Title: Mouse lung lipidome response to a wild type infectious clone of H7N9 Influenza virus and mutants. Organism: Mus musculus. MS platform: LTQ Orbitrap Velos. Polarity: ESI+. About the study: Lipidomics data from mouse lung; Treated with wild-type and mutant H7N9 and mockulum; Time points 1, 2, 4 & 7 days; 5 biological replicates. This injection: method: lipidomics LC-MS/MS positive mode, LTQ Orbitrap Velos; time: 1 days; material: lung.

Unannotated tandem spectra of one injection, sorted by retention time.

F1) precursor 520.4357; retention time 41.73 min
155.1383 | 7; 166.9761 | 5; 169.1844 | 6; 214.2234 | 6; 298.1079 | 5; 307.2358 | 5;
345.3599 | 6; 390.3261 | 16; 415.3998 | 8; 419.3720 | 14; 433.3369 | 7; 439.4313 | 11;
447.3459 | 21; 457.3271 | 17; 461.3713 | 15; 462.2863 | 7; 475.2737 | 100; 491.6884 | 7;
502.2611 | 59; 503.3941 | 83; 504.2248 | 13; 511.7129 | 5

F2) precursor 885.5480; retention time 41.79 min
339.3180 | 4; 343.2949 | 3; 603.4226 | 4; 624.8138 | 5; 625.5316 | 100; 626.5583 | 3;
700.6857 | 8; 765.5172 | 4; 798.5352 | 13; 849.5577 | 5; 867.6122 | 10

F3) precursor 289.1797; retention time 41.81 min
87.9542 | 6; 106.1241 | 56; 107.0874 | 27; 109.1018 | 12; 149.0371 | 8; 171.1436 | 16;
189.1218 | 7; 191.2199 | 6; 193.1373 | 7; 201.1440 | 6; 211.2373 | 8; 224.9796 | 9;
226.1307 | 8; 227.1659 | 32; 228.2635 | 14; 229.0847 | 15; 231.2452 | 8; 243.1371 | 14;
244.0714 | 29; 247.0650 | 23; 271.1885 | 100; 272.1902 | 26

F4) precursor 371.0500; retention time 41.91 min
129.0280 | 10; 147.0649 | 11; 194.9695 | 21; 202.9670 | 3; 237.1849 | 2; 241.1553 | 10;
252.9763 | 2; 259.1014 | 35; 268.9755 | 2; 286.8638 | 2; 294.9414 | 10; 310.9793 | 9;
314.2543 | 3; 325.2813 | 3; 326.2545 | 3; 328.9196 | 100; 330.0644 | 2; 352.9480 | 26;
353.9451 | 2; 355.0254 | 20

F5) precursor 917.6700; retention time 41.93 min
469.3777 | 56; 470.3921 | 100; 471.3550 | 53; 899.6829 | 5; 900.6688 | 2

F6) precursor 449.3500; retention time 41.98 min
84.1212 | 3; 85.0891 | 32; 99.0699 | 28; 100.1051 | 19; 141.0532 | 94; 142.0695 | 83;
143.1461 | 15; 148.9417 | 4; 149.9751 | 4; 289.1340 | 43; 290.1293 | 88; 291.0966 | 100;
307.1828 | 11; 308.1610 | 42; 309.1703 | 55; 313.1295 | 5; 393.1346 | 3; 404.3080 | 2;
431.2526 | 11

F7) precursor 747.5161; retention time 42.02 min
142.8463 | 3; 164.8218 | 3; 180.7851 | 3; 184.0732 | 100; 185.0768 | 13; 190.0237 | 3;
301.0750 | 4; 418.9896 | 2; 423.7874 | 3; 458.9196 | 2; 459.2291 | 3; 463.2187 | 6;
498.2072 | 3; 580.7350 | 2; 649.5085 | 3

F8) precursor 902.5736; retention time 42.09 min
287.0547 | 90; 455.4923 | 37; 456.3943 | 64; 469.4307 | 70; 470.3471 | 66; 597.5351 | 21;
603.6847 | 60; 642.6289 | 28; 717.7302 | 56; 726.6702 | 20; 785.5172 | 22; 791.5389 | 100;
792.4449 | 46; 800.6505 | 23; 815.5698 | 66; 842.7736 | 47; 844.7010 | 32; 855.0304 | 25;
866.5488 | 30; 867.9629 | 30; 884.7429 | 94; 885.6775 | 64

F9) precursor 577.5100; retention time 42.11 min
123.0755 | 2; 135.0439 | 3; 137.1067 | 3; 175.0689 | 2; 177.0942 | 3; 239.1348 | 10;
240.1642 | 9; 241.1792 | 4; 245.1999 | 3; 246.2079 | 4; 263.2559 | 10; 264.1783 | 17;
265.1842 | 14; 302.1767 | 3; 319.1996 | 9; 320.2931 | 18; 321.2361 | 14; 502.3788 | 3;
503.5240 | 9; 521.5298 | 3; 559.3682 | 7; 577.5156 | 100

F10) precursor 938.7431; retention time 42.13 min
337.2245 | 21; 469.3106 | 24; 618.4626 | 32; 619.6732 | 27; 624.3178 | 42; 675.4819 | 29;
701.6305 | 41; 702.5153 | 25; 703.5206 | 28; 791.5839 | 36; 792.5743 | 58; 793.6019 | 61;
839.5466 | 21; 844.7577 | 45; 851.6123 | 27; 879.6923 | 36; 880.4868 | 35; 881.6202 | 32;
882.5291 | 44; 893.6566 | 26; 920.7438 | 100; 921.6439 | 37

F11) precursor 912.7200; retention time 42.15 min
607.8284 | 11; 639.3520 | 17; 649.8074 | 16; 652.6682 | 28; 679.8146 | 11; 727.6433 | 28;
732.5216 | 16; 750.8639 | 13; 753.3185 | 14; 786.5697 | 17; 791.5892 | 28; 792.5752 | 73;
793.5925 | 36; 825.7362 | 11; 827.5569 | 16; 852.6702 | 12; 854.5121 | 15; 876.5422 | 19;
877.5454 | 11; 883.7051 | 12; 894.7450 | 100; 895.7047 | 49

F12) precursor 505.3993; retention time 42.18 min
181.2283 | 16; 185.0121 | 12; 221.0889 | 18; 223.1729 | 44; 241.9072 | 28; 272.2112 | 26;
281.1506 | 38; 282.9972 | 82; 287.0287 | 19; 337.1611 | 28; 343.2715 | 30; 385.6597 | 14;
411.6645 | 16; 417.0541 | 81; 442.3296 | 17; 443.4546 | 20; 447.5280 | 14; 459.4511 | 26;
460.4987 | 100; 487.3521 | 62; 489.1730 | 12; 496.9492 | 22

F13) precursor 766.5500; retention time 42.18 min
95.0854 | 3; 97.1007 | 3; 109.1014 | 4; 117.0699 | 3; 119.0854 | 3; 123.1163 | 4;
131.0852 | 3; 133.1017 | 3; 135.1163 | 3; 145.1020 | 3; 184.0732 | 99; 198.9733 | 3;
201.1651 | 6; 237.2228 | 3; 243.2111 | 4; 267.2108 | 5; 311.2580 | 7; 313.2731 | 5;
341.2473 | 7; 341.3047 | 33; 549.4872 | 100; 625.5187 | 39

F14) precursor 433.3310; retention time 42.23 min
85.0593 | 28; 99.0785 | 16; 127.0352 | 46; 141.0246 | 57; 148.9250 | 34; 208.8665 | 2;
275.0377 | 99; 289.0728 | 100; 293.1022 | 20; 307.1921 | 21; 318.9155 | 4; 320.8481 | 24;
322.0205 | 2; 322.8289 | 20; 344.9706 | 2; 370.2405 | 2; 415.3647 | 8; 416.2122 | 4

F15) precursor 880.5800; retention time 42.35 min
258.1143 | 20; 565.7197 | 4; 575.5345 | 100; 593.4918 | 7; 607.5638 | 5; 623.5696 | 56;
624.6118 | 6; 695.6105 | 21; 697.1177 | 4; 762.7148 | 5; 779.6085 | 29; 781.0875 | 7;
784.6741 | 12; 793.5106 | 51; 820.4288 | 4; 821.7072 | 4; 822.6298 | 8; 844.5172 | 5;
846.3527 | 4; 848.6898 | 10; 862.7740 | 22; 863.6816 | 8

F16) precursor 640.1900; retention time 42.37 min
95.0857 | 4; 109.1020 | 4; 121.1006 | 4; 161.8882 | 3; 169.0445 | 3; 223.0635 | 39;
225.0423 | 14; 281.0511 | 52; 283.2658 | 4; 285.0103 | 11; 297.0813 | 8; 299.0619 | 66;
342.3841 | 3; 355.0699 | 100; 492.2700 | 4; 523.6990 | 3; 635.6323 | 3

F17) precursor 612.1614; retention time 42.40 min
149.0448 | 30; 151.0420 | 6; 221.0842 | 32; 222.0872 | 5; 223.0642 | 28; 225.0431 | 12;
239.0949 | 13; 241.0923 | 6; 281.0516 | 40; 283.0491 | 10; 285.0097 | 33; 286.0104 | 13;
287.0065 | 25; 299.0624 | 44; 300.0643 | 8; 301.0594 | 15; 355.0701 | 96; 356.0707 | 36;
357.0677 | 100; 402.9824 | 13; 417.0348 | 8; 420.9945 | 7

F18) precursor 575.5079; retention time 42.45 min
123.0475 | 3; 133.0187 | 3; 135.0417 | 5; 137.0384 | 3; 149.0590 | 5; 151.0621 | 3;
161.1484 | 5; 163.0641 | 7; 175.1000 | 5; 177.0974 | 4; 189.0882 | 4; 221.1425 | 4;
239.1680 | 24; 245.1687 | 9; 249.1005 | 3; 263.1859 | 38; 301.2024 | 4; 313.2453 | 4;
319.2192 | 44; 501.4713 | 10; 519.4449 | 5; 575.5085 | 100

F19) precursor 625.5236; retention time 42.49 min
130.9469 | 2; 145.0049 | 3; 157.0025 | 4; 159.0417 | 4; 171.0022 | 3; 185.0783 | 3;
187.1467 | 3; 199.0719 | 4; 201.0600 | 4; 203.1006 | 4; 213.1701 | 4; 227.1240 | 3;
239.0941 | 4; 269.2025 | 6; 295.1302 | 3; 313.1890 | 15; 314.2552 | 3; 339.2491 | 100;
340.1100 | 3; 369.2464 | 10; 520.1920 | 4; 607.5256 | 5

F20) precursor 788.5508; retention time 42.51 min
183.9633 | 11; 603.5618 | 100; 647.5336 | 4; 727.6022 | 2; 770.6017 | 30

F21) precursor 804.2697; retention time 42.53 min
183.9736 | 4; 206.9375 | 4; 222.9706 | 7; 266.9381 | 9; 280.9998 | 44; 297.0438 | 15;
340.9845 | 13; 355.0415 | 43; 371.0676 | 55; 389.0772 | 9; 429.0794 | 57; 445.0878 | 46;
503.0767 | 100; 503.7946 | 4; 519.1085 | 23; 605.6490 | 3; 619.5791 | 10; 725.1151 | 4;
740.5354 | 10; 741.2144 | 57; 785.5984 | 5; 786.6030 | 11

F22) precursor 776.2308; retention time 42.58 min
149.0452 | 16; 165.1142 | 4; 179.1022 | 4; 184.0731 | 81; 223.0631 | 18; 225.0430 | 9;
281.0517 | 24; 285.0093 | 36; 299.0617 | 34; 328.2986 | 6; 341.0179 | 26; 347.0750 | 4;
355.0696 | 100; 356.4356 | 4; 359.0279 | 30; 390.8836 | 5; 401.2802 | 4; 415.0385 | 6;
447.3349 | 7; 636.8626 | 6; 648.6316 | 6; 661.3925 | 5

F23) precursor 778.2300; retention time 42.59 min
281.0294 | 7; 282.1942 | 4; 283.0892 | 5; 297.0881 | 4; 355.1301 | 6; 356.1598 | 4;
357.0841 | 8; 371.1092 | 13; 372.1602 | 7; 373.1058 | 9; 429.1726 | 8; 430.1187 | 5;
431.1488 | 12; 445.1697 | 10; 446.3101 | 6; 447.2303 | 11; 503.2561 | 10; 504.2324 | 11;
505.1368 | 26; 521.1568 | 10; 727.2372 | 4; 743.1252 | 100

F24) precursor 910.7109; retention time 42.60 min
431.1745 | 15; 575.5529 | 20; 580.8057 | 16; 587.6747 | 12; 629.5601 | 15; 636.4182 | 12;
650.6632 | 30; 651.6545 | 25; 725.5787 | 22; 733.4203 | 15; 765.3682 | 15; 791.4752 | 100;
792.5913 | 13; 816.8751 | 14; 823.9658 | 12; 825.5295 | 16; 844.4989 | 14; 847.7097 | 14;
850.4838 | 30; 851.5548 | 25; 892.7380 | 25; 893.7955 | 47

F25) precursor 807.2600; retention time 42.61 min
184.1162 | 31; 281.0693 | 24; 281.9578 | 26; 283.0903 | 19; 356.0888 | 23; 357.0592 | 33;
371.1032 | 18; 372.1366 | 29; 373.1832 | 26; 374.0872 | 19; 429.0354 | 17; 430.0699 | 31;
431.0888 | 33; 432.1705 | 25; 446.1117 | 25; 447.1839 | 30; 448.1285 | 25; 504.0954 | 42;
505.1360 | 50; 506.1129 | 66; 743.4741 | 30; 744.1874 | 100

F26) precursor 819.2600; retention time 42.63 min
184.1345 | 13; 194.9619 | 9; 431.1384 | 3; 562.9375 | 5; 575.5959 | 23; 599.6938 | 9;
600.6770 | 22; 601.7136 | 49; 602.6809 | 16; 625.7300 | 13; 633.6841 | 15; 634.7403 | 32;
644.7239 | 5; 645.6972 | 4; 647.5314 | 100; 650.7840 | 4; 718.2015 | 4; 725.4871 | 5;
759.1414 | 5; 759.7781 | 5; 800.7357 | 10; 801.7675 | 9

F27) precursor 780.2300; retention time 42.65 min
283.0754 | 9; 356.0392 | 4; 357.0444 | 9; 359.1140 | 5; 371.0856 | 6; 373.0803 | 9;
374.1923 | 5; 375.1030 | 5; 391.1586 | 4; 430.0801 | 4; 431.1283 | 10; 432.0883 | 5;
433.1071 | 7; 447.1656 | 10; 449.1410 | 6; 503.1622 | 5; 504.1047 | 5; 505.0737 | 14;
506.1280 | 11; 507.1648 | 16; 521.1549 | 6; 745.0797 | 100

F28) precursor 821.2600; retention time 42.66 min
183.9707 | 31; 195.0127 | 8; 459.2938 | 4; 523.5820 | 3; 547.4281 | 3; 559.5095 | 3;
575.5248 | 10; 576.6843 | 12; 603.6365 | 4; 625.5764 | 22; 626.5510 | 31; 627.2471 | 11;
647.5056 | 6; 648.5372 | 100; 649.6556 | 33; 656.2234 | 4; 719.6224 | 3; 760.8026 | 5;
761.5474 | 21; 762.6648 | 23; 802.6102 | 17; 803.6841 | 12

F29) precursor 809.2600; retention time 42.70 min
183.9465 | 100; 283.0741 | 17; 357.0823 | 15; 358.0662 | 10; 373.1373 | 19; 374.1790 | 21;
375.1062 | 11; 431.1035 | 16; 432.1758 | 13; 434.1819 | 11; 448.1377 | 14; 505.1212 | 17;
506.0888 | 33; 507.1994 | 26; 508.2062 | 14; 623.5334 | 18; 624.5621 | 38; 637.5837 | 11;
667.6428 | 14; 746.2296 | 55; 790.7473 | 11; 791.7250 | 16

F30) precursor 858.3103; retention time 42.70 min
99.1124 | 4; 100.1122 | 27; 120.9661 | 20; 147.9184 | 4; 180.1584 | 5; 184.0734 | 100;
207.9982 | 83; 283.0197 | 30; 283.3540 | 5; 283.8033 | 5; 385.3248 | 4; 447.3522 | 6;
557.4330 | 4; 628.7144 | 5; 651.5324 | 12; 673.5159 | 31; 677.9348 | 5; 681.6548 | 4;
686.6968 | 6; 704.5119 | 5; 732.1819 | 5; 771.4907 | 40

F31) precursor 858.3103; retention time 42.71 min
184.0591 | 11; 208.0190 | 10; 282.9938 | 13; 524.3757 | 12; 597.5766 | 5; 615.5806 | 7;
622.4230 | 8; 651.5549 | 15; 652.4257 | 30; 660.5550 | 6; 666.5381 | 8; 672.5582 | 5;
673.5308 | 100; 717.5237 | 5; 739.7228 | 5; 770.6327 | 15; 771.5704 | 64; 798.5627 | 8;
799.6346 | 7; 822.6959 | 6; 828.1282 | 4; 840.6914 | 19

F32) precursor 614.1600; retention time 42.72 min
281.0686 | 7; 282.0666 | 5; 282.9832 | 9; 297.0259 | 12; 298.0446 | 6; 298.9704 | 16;
300.1025 | 3; 301.0042 | 6; 354.9680 | 3; 356.1229 | 3; 357.0421 | 11; 359.0358 | 2;
371.0038 | 4; 372.1131 | 3; 373.0004 | 8; 375.0088 | 3; 595.8697 | 9; 597.0576 | 100

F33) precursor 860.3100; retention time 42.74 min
184.0354 | 10; 208.0843 | 15; 599.6407 | 16; 600.6088 | 21; 652.9732 | 15; 653.7165 | 15;
657.5236 | 10; 660.7372 | 7; 674.7434 | 21; 675.6602 | 100; 759.5593 | 7; 761.5726 | 7;
762.6448 | 16; 772.5332 | 10; 773.5913 | 53; 799.5435 | 10; 801.6370 | 14; 802.7258 | 31;
824.7545 | 6; 842.0139 | 9; 842.8060 | 35; 843.7754 | 13

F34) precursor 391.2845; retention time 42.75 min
113.0833 | 35; 148.9868 | 100; 166.9850 | 19; 261.0299 | 24; 279.1791 | 98; 373.3786 | 5

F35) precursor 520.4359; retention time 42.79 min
155.2029 | 16; 169.0606 | 10; 189.0708 | 8; 195.0712 | 10; 227.1505 | 6; 281.1420 | 18;
282.0742 | 28; 321.3562 | 8; 388.2762 | 6; 390.2436 | 16; 417.2011 | 8; 437.2693 | 6;
444.5038 | 9; 447.3774 | 32; 457.4633 | 31; 460.1956 | 13; 474.4240 | 10; 475.3562 | 69;
501.5773 | 7; 502.3941 | 39; 503.3545 | 100; 504.1360 | 31

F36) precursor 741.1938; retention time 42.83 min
377.2623 | 16; 403.3380 | 22; 474.1933 | 16; 493.1768 | 16; 501.4739 | 16; 503.1320 | 16;
523.3905 | 15; 599.7673 | 20; 600.6078 | 47; 643.6769 | 22; 665.5209 | 18; 678.1469 | 16;
680.9524 | 16; 681.6144 | 20; 682.5894 | 25; 683.5573 | 17; 685.5936 | 20; 696.6143 | 17;
705.7056 | 16; 722.7019 | 32; 723.6367 | 100; 724.5491 | 22

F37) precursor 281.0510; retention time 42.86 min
105.0139 | 6; 113.1367 | 3; 123.1209 | 10; 125.0907 | 3; 151.0564 | 3; 163.1929 | 3;
185.1035 | 3; 193.1760 | 10; 195.1446 | 5; 207.1697 | 5; 221.0969 | 37; 222.0090 | 6;
223.1993 | 4; 224.1960 | 3; 225.1694 | 7; 235.1217 | 8; 239.1478 | 12; 245.2656 | 28;
249.2216 | 3; 253.2401 | 11; 263.1537 | 100; 264.2191 | 7

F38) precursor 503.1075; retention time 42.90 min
147.0657 | 9; 149.0450 | 100; 167.0555 | 20; 221.0843 | 23; 239.0950 | 9; 281.0515 | 71;
299.0621 | 80; 326.9656 | 14; 341.0182 | 15; 344.9767 | 44; 359.0290 | 19; 399.0058 | 3;
415.0370 | 44

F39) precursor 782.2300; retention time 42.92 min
183.9903 | 72; 507.1295 | 22; 641.5741 | 25; 723.6013 | 26; 747.0824 | 100; 764.6169 | 24

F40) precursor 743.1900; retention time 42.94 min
184.1405 | 14; 195.1151 | 14; 293.2650 | 6; 382.2681 | 10; 383.2885 | 12; 497.4082 | 6;
549.5140 | 12; 571.5730 | 27; 601.6068 | 37; 602.6111 | 100; 603.6570 | 6; 613.5405 | 6;
645.5713 | 22; 662.4581 | 6; 667.4598 | 8; 683.5896 | 18; 684.5021 | 10; 685.4711 | 11;
698.8911 | 7; 724.6771 | 11; 725.5338 | 40; 726.4281 | 8

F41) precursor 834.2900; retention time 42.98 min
184.0160 | 6; 207.9389 | 3; 355.0455 | 6; 357.0013 | 3; 575.5931 | 4; 648.7843 | 5;
649.5227 | 100; 650.4244 | 4; 693.6598 | 4; 736.6682 | 4; 747.5219 | 20; 774.6295 | 7;
775.5426 | 3; 815.6721 | 5; 816.5674 | 13

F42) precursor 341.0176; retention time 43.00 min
91.0575 | 2; 324.9872 | 74; 341.0182 | 100

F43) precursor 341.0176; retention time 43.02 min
111.1452 | 2; 193.2141 | 2; 248.2941 | 2; 267.2209 | 3; 277.2358 | 3; 281.1162 | 7;
285.3033 | 5; 295.2708 | 10; 296.2904 | 4; 299.2656 | 6; 305.3151 | 2; 322.2700 | 15;
323.2909 | 23; 324.9681 | 100; 326.0038 | 17

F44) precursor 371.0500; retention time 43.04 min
116.9682 | 37; 118.9838 | 3; 159.0148 | 2; 184.8560 | 3; 192.8973 | 3; 195.0360 | 100;
266.9994 | 2; 268.9501 | 8; 285.0098 | 13; 310.9969 | 4; 329.0078 | 2; 355.0699 | 3

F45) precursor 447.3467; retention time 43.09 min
99.1002 | 13; 141.0752 | 58; 148.9614 | 3; 289.0658 | 100; 307.1714 | 16

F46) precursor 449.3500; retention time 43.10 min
85.0662 | 18; 99.0897 | 16; 100.0719 | 9; 141.0215 | 58; 142.0724 | 45; 143.0852 | 12;
148.9893 | 4; 289.0915 | 33; 290.1486 | 91; 291.1218 | 100; 307.1915 | 3; 308.1531 | 12;
309.1754 | 18; 313.2837 | 2; 431.3784 | 5; 433.1353 | 2

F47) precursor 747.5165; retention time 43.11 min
110.0309 | 5; 131.9666 | 4; 160.0716 | 4; 162.1881 | 4; 171.8583 | 4; 184.0730 | 100;
185.0765 | 14; 195.1840 | 3; 211.2072 | 4; 217.8550 | 4; 261.9348 | 5; 307.2115 | 4;
338.7908 | 4; 341.0227 | 4; 348.9281 | 4; 359.1465 | 4; 364.8595 | 4; 408.1852 | 4;
463.2192 | 6; 538.9745 | 4; 603.9794 | 4

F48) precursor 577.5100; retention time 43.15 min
135.0591 | 15; 149.0574 | 13; 163.0977 | 15; 164.2001 | 12; 175.1053 | 13; 177.0592 | 16;
178.1438 | 15; 239.2382 | 44; 240.2074 | 41; 245.2126 | 13; 246.0917 | 24; 263.1484 | 36;
264.1849 | 81; 265.1912 | 36; 314.2494 | 14; 319.1724 | 45; 320.2120 | 100; 321.1819 | 76;
503.4409 | 40; 521.5883 | 29; 559.4287 | 36; 560.4101 | 24

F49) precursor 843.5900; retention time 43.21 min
599.5541 | 100; 625.5852 | 3; 626.5764 | 20; 658.6521 | 3; 798.5591 | 3; 825.6289 | 3;
843.5828 | 10

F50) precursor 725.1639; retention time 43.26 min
184.1145 | 16; 362.3002 | 12; 364.6995 | 12; 365.3972 | 30; 540.3875 | 9; 581.5229 | 10;
583.6613 | 11; 584.6884 | 22; 589.6006 | 14; 593.3894 | 9; 600.5352 | 10; 627.6016 | 96;
651.4187 | 14; 661.7458 | 14; 662.6656 | 13; 665.4814 | 55; 666.6750 | 100; 679.6643 | 19;
680.6381 | 28; 688.9016 | 11; 706.7424 | 52; 707.6097 | 54

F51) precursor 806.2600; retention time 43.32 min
281.0811 | 32; 282.0359 | 13; 282.9960 | 16; 343.0878 | 14; 355.0232 | 12; 356.1562 | 17;
357.1071 | 26; 371.1276 | 26; 372.1858 | 23; 373.1934 | 22; 429.2085 | 26; 430.1569 | 16;
431.0953 | 37; 445.1841 | 17; 446.3360 | 16; 447.2246 | 28; 503.1022 | 34; 504.1414 | 24;
505.1130 | 77; 520.2346 | 11; 521.1300 | 14; 743.1050 | 100

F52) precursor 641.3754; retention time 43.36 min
194.9512 | 100; 239.2726 | 3; 296.9977 | 3; 298.1086 | 3; 341.2241 | 7; 373.2697 | 3;
387.4771 | 3; 415.1522 | 3; 456.5475 | 7; 469.3878 | 5; 501.6049 | 3; 506.1694 | 3;
542.3886 | 5; 556.3675 | 3; 567.4315 | 5; 578.4968 | 6; 583.4744 | 6; 595.7256 | 5;
596.6238 | 6; 611.1429 | 5; 623.4664 | 18; 624.5679 | 6

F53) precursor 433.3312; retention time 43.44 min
85.0798 | 33; 99.0759 | 16; 127.0318 | 51; 141.0116 | 57; 148.9602 | 22; 208.8841 | 4;
210.8632 | 6; 275.0500 | 98; 289.0749 | 100; 293.0966 | 23; 307.1280 | 19; 319.0358 | 6;
320.8654 | 38; 321.8620 | 5; 322.8772 | 27; 323.9490 | 2; 345.0165 | 9; 388.3149 | 3;
414.4735 | 2; 415.3728 | 14; 416.3104 | 4; 433.3373 | 8

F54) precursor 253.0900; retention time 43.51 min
109.1170 | 3; 123.1072 | 4; 127.0713 | 4; 128.9978 | 3; 137.0587 | 4; 147.1454 | 2;
165.0220 | 2; 167.1187 | 2; 168.9978 | 7; 171.1284 | 4; 175.0302 | 6; 181.1751 | 3;
193.1204 | 19; 194.9913 | 80; 196.9837 | 8; 207.0630 | 10; 209.1620 | 3; 210.9653 | 94;
217.1473 | 24; 225.2611 | 8; 235.2013 | 100; 236.2908 | 4

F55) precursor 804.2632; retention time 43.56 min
184.0961 | 4; 207.0523 | 3; 222.9790 | 6; 267.0756 | 10; 281.0230 | 40; 297.0319 | 17;
341.0146 | 12; 355.0522 | 35; 371.0809 | 55; 389.1776 | 5; 415.0325 | 3; 429.0588 | 59;
445.1027 | 50; 503.0975 | 100; 519.2229 | 24; 619.6433 | 6; 663.5691 | 3; 740.1467 | 6;
741.2073 | 59; 745.6011 | 4; 785.7102 | 4; 786.6982 | 7

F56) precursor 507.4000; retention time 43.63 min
155.0850 | 4; 156.0653 | 2; 448.5456 | 3; 461.4439 | 12; 462.3842 | 100; 463.3602 | 2;
489.4290 | 13

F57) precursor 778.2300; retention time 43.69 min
184.0823 | 14; 281.0030 | 9; 283.0694 | 5; 355.1220 | 6; 357.1594 | 7; 371.1330 | 12;
372.1934 | 7; 373.1425 | 7; 389.1729 | 5; 429.0995 | 7; 430.2571 | 5; 431.1396 | 12;
445.1909 | 4; 446.2366 | 5; 447.2892 | 12; 503.1248 | 10; 504.1900 | 7; 505.1440 | 30;
519.1610 | 6; 521.2310 | 9; 743.1119 | 100; 760.4868 | 7

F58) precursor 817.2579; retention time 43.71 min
115.0200 | 9; 117.1359 | 8; 184.0733 | 100; 198.9744 | 73; 213.1880 | 10; 289.7339 | 8;
431.3256 | 9; 439.2278 | 13; 465.8611 | 9; 562.2521 | 18; 591.0627 | 8; 601.5235 | 39;
740.8987 | 10

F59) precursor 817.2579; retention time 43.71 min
184.0628 | 6; 198.9181 | 3; 534.2322 | 2; 562.2311 | 4; 600.6433 | 4; 601.5507 | 100;
632.4812 | 2; 633.6080 | 56; 645.5095 | 6; 646.6574 | 4; 653.1662 | 2; 677.6029 | 4;
799.6947 | 7; 800.6088 | 11

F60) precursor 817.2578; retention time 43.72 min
95.8729 | 4; 164.9472 | 5; 184.0732 | 100; 185.0773 | 8; 198.9740 | 32; 426.9004 | 4;
557.4772 | 4; 725.5126 | 4
